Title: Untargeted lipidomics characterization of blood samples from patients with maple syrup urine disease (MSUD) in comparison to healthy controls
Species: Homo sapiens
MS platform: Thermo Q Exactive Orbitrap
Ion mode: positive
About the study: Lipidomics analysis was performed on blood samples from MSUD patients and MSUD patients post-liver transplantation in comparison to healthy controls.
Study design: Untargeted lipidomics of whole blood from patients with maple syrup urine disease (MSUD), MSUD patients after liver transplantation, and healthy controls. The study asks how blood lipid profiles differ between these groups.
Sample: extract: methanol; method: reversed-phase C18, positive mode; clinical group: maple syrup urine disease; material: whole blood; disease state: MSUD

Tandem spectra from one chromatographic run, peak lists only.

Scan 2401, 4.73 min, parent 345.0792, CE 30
62.9075(60)
80.0812(86)
117.1141(81)
120.1383(92)
183.0261(133)
185.0411(156)
284.2940(688)
285.2968(283)
328.7328(87)
345.0785(999)

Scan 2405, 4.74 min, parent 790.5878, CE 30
89.0606(704)
116.8773(500)
142.1563(520)
184.0741(999)
246.2072(588)
295.0993(573)
312.3810(555)
339.2731(560)
451.9422(693)
559.1762(707)

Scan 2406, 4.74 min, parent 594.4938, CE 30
89.0604(999)
167.0813(661)
350.3629(637)
438.5229(646)

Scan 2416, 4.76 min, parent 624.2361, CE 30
85.8665(591)
88.8803(602)
225.0425(703)
239.0945(999)
277.1207(673)
424.4642(941)
454.2177(732)

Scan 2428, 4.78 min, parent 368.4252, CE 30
53.0208(45)
77.9906(48)
101.0600(64)
187.1345(51)
195.7880(52)
206.9262(56)
309.2776(150)
330.9254(57)
368.4247(999)

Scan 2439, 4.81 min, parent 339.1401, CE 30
53.0710(147)
96.0561(179)
128.9390(171)
145.9935(165)
160.0603(887)
177.0872(999)
339.1382(248)

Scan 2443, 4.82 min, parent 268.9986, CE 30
56.9965(52)
58.0533(58)
104.9927(999)
165.2150(66)
186.9958(109)
223.1812(205)
263.9196(71)

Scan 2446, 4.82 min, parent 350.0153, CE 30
59.5933(152)
61.3832(150)
61.3865(158)
91.5544(281)
190.0506(999)
244.2533(189)
350.0139(190)

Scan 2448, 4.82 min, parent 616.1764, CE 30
59.9195(999)
100.0047(732)
322.7218(926)
404.9446(771)
504.0723(916)

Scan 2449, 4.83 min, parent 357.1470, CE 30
51.5586(295)
63.5672(320)
77.6429(307)
90.7555(334)
91.5560(999)
105.7141(319)
109.1024(333)
139.3313(340)
199.5788(354)

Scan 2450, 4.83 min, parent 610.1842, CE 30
91.0578(460)
258.8031(366)
285.0119(579)
299.0602(413)
355.0702(999)
389.6594(435)
584.2653(429)

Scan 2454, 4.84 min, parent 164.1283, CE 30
101.9694(105)
120.1023(125)
150.8814(122)
150.9712(112)
157.8902(121)
164.1285(999)

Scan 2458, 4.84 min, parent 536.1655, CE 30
67.2562(229)
68.7151(291)
75.5670(258)
91.5508(999)
91.5571(519)
100.6087(244)
113.2995(297)
116.0628(297)
175.7661(275)
177.2557(288)
182.0925(314)
299.0612(922)

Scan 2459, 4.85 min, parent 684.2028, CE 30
64.0744(602)
65.0262(628)
73.0478(999)
142.8452(690)
176.9201(657)
485.8944(766)
530.8376(803)
566.6837(742)

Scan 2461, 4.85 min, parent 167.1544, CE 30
75.9200(21)
121.1009(40)
149.0240(30)
152.8346(22)
167.1541(999)

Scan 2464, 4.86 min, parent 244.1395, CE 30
54.9670(177)
96.9102(160)
119.0188(999)
126.1242(201)
137.0297(289)
142.0349(707)
160.0454(250)
161.0659(690)
179.0757(361)
217.8026(177)

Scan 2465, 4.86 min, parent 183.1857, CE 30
71.0861(220)
75.0916(95)
84.0816(147)
86.0972(161)
98.0969(179)
100.1127(179)
101.9936(90)
123.0806(195)
126.1647(109)
165.1396(204)
183.1850(999)

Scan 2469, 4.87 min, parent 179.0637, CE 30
53.5751(110)
53.6918(113)
62.1040(130)
108.8526(143)
179.0638(999)

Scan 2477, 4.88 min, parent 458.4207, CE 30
76.2547(206)
79.1713(246)
84.5670(233)
88.1128(999)
91.5533(317)
218.5216(218)
237.6842(252)

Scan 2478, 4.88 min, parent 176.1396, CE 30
50.4281(294)
52.7135(245)
57.8031(304)
58.5370(289)
66.1914(268)
82.1462(294)
108.0305(416)
118.0867(999)
119.1469(370)

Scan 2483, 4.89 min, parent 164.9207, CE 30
121.9466(999)

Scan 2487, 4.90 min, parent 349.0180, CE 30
58.0503(159)
93.0358(219)
100.1326(238)
137.0457(999)
233.0433(235)
253.1723(244)
300.7613(223)
305.0239(254)

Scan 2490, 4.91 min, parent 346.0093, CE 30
74.0571(894)
90.0725(894)
151.1901(999)
340.2659(928)

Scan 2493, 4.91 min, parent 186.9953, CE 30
88.0221(999)
104.9925(928)
107.1359(396)

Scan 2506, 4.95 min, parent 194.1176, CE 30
58.0659(138)
80.9671(106)
135.0444(257)
155.1419(115)
160.8767(150)
194.1171(999)

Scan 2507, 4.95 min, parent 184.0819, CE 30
86.0968(828)
119.0197(999)
123.1169(786)
142.0342(616)

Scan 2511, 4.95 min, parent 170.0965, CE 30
86.0975(99)
110.0970(117)
121.8344(75)
128.9528(97)
141.1268(105)
170.0966(999)

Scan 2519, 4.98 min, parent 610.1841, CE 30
55.0755(590)
56.9104(605)
81.0472(654)
107.0008(808)
355.0681(999)
385.1499(774)
401.4266(809)
463.1844(953)

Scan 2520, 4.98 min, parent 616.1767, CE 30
128.9132(910)
163.1300(999)
168.2142(866)
292.0818(810)
317.9253(850)

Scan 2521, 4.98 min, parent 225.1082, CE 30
80.0363(161)
101.0089(192)
108.9461(157)
119.0192(571)
137.0292(301)
142.0352(999)
160.0452(298)
161.0656(357)
179.0766(269)

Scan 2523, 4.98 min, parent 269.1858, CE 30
76.9627(173)
104.9928(999)
223.1804(275)
263.2300(220)
269.1859(263)

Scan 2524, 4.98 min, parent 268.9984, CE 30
104.9927(999)
156.9060(128)
161.1981(123)
223.1799(227)
251.1977(122)

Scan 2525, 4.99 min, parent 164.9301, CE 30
53.8991(443)
142.0351(999)
144.9807(558)
160.0453(703)
164.9301(917)

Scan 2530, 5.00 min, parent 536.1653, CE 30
127.0097(448)
135.1132(395)
182.7790(328)
183.1090(321)
287.7735(342)
299.0624(999)
397.8497(353)
398.8773(345)

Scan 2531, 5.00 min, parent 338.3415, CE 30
68.0074(811)
109.0744(948)
193.9793(850)
197.8410(887)
324.8285(999)
